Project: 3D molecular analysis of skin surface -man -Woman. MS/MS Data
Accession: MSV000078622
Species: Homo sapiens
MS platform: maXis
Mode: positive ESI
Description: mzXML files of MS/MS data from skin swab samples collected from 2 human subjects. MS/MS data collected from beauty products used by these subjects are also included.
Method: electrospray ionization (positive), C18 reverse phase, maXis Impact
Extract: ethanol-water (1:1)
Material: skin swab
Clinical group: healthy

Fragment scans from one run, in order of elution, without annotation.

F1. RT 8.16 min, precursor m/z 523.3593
strong (>30%): 523.3580
medium (5-30%): 521.3396
weak (<5%): 75.9848 215.1673 291.1404 376.8145 377.0077 392.1394 440.3559 479.3386

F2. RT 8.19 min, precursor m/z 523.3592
strong (>30%): 523.3602
medium (5-30%): 223.7589 243.1382 267.1633 339.2831 461.2473 479.2923 505.8825 520.3173 521.3516

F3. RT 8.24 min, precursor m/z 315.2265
strong (>30%): 96.0880 105.0333 135.0569 137.0861 138.1344 216.8405 234.2395 272.2646 313.0834 315.2294

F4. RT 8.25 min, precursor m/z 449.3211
strong (>30%): 449.3230
medium (5-30%): 135.1286 149.0899 242.9301 369.2034 381.2958 382.3051 445.7937 446.2939 447.3794

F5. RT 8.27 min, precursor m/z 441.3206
strong (>30%): 439.3146 441.3169
medium (5-30%): 231.1760 257.2180 265.2569 297.2789 375.3014 407.3557 408.3888 421.3488

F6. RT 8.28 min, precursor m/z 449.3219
strong (>30%): 449.3226
medium (5-30%): 132.0828 164.1808 330.9975 336.2543 366.8324 380.2221 406.3402 433.2553 446.3530

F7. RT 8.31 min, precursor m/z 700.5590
strong (>30%): 177.0923 249.1020 299.7304 325.8650 415.3811 419.2233 649.3216 656.7219 697.4026 697.4791

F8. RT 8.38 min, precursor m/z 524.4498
strong (>30%): 283.1701 507.4236 508.4290 524.4552
medium (5-30%): 133.0859 177.1083 279.8718 313.3073 435.9445 506.9041

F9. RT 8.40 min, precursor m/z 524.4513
strong (>30%): 507.4326
medium (5-30%): 161.1449 269.2854 313.3105 346.4142 375.2015 413.2705 482.3256 507.2131 508.4302

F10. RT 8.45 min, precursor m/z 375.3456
strong (>30%): 108.8616 130.0844 133.0843 151.0971 152.0990 183.1261 252.1836 262.8798 276.0984 306.9055

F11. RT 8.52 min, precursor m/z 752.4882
strong (>30%): 752.4846
medium (5-30%): 351.9257 686.4512 687.4700 708.4603 749.4749 750.0124 750.4486 750.5052 750.9503

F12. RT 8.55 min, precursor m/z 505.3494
strong (>30%): 479.9718 480.3121 505.3473
medium (5-30%): 280.2543 375.3515 402.2101 463.3610 466.3778 488.4377 502.2760
